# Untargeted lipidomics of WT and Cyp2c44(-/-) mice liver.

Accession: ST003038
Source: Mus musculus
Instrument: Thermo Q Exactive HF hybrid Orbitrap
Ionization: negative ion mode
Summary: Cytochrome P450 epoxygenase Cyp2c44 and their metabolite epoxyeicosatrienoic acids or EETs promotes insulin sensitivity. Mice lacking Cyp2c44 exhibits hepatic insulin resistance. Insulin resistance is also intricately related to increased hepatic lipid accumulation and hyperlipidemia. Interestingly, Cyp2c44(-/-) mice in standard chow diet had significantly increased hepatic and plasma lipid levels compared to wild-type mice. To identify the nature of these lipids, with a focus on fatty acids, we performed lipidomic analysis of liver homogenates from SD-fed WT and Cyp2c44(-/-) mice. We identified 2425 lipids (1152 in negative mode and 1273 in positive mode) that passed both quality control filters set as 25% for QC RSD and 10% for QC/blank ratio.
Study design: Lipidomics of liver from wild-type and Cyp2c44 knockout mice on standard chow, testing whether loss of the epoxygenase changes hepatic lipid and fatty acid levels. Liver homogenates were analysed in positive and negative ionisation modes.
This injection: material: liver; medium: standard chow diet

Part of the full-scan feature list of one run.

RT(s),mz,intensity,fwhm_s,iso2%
576,773.7751,4.2e5,6,-
576,799.7914,3.9e5,5,-
576,1462.9859,2.7e5,5,-
576,929.8903,2.5e5,7,-
576,957.9237,2.2e5,8,-
576,635.6343,2.1e5,8,-
576,817.7988,1.8e5,5,-
576,987.9332,1.8e5,8,-
576,915.8758,1.7e5,5,-
576,711.6291,1.6e5,3,-
576,973.9128,1.5e5,6,-
576,885.8652,1.2e5,7,-
576,985.9517,1.2e5,12,-
576,945.8837,1.1e5,6,-
576,815.7874,1.1e5,8,-
576,1029.9851,1.1e5,10,-
577,817.8393,3.9e5,5,-
577,787.7905,3.7e5,7,25
577,899.8805,3.7e5,8,-
577,931.9098,2.6e5,7,-
577,917.8895,2.4e5,6,-
577,666.6409,2.1e5,5,-
577,1451.1541,1.4e5,8,-
577,943.9030,1.4e5,7,-
577,918.7171,1.4e5,5,-
577,945.9271,1.4e5,6,-
579,1397.9501,8.9e5,6,-
579,815.8232,6.4e5,5,-
579,737.4952,4.2e5,6,-
579,362.4952,3.1e5,6,-
579,1449.7652,2.8e5,9,-
579,362.7462,2.7e5,5,-
579,1450.1943,2.6e5,9,-
579,649.6520,2.3e5,8,-
579,857.8346,2.0e5,8,-
579,362.5096,1.6e5,7,-
579,362.7606,1.4e5,5,-
580,901.8985,6.5e5,7,23
580,915.9143,6.0e5,4,-
580,913.8971,5.9e5,5,-
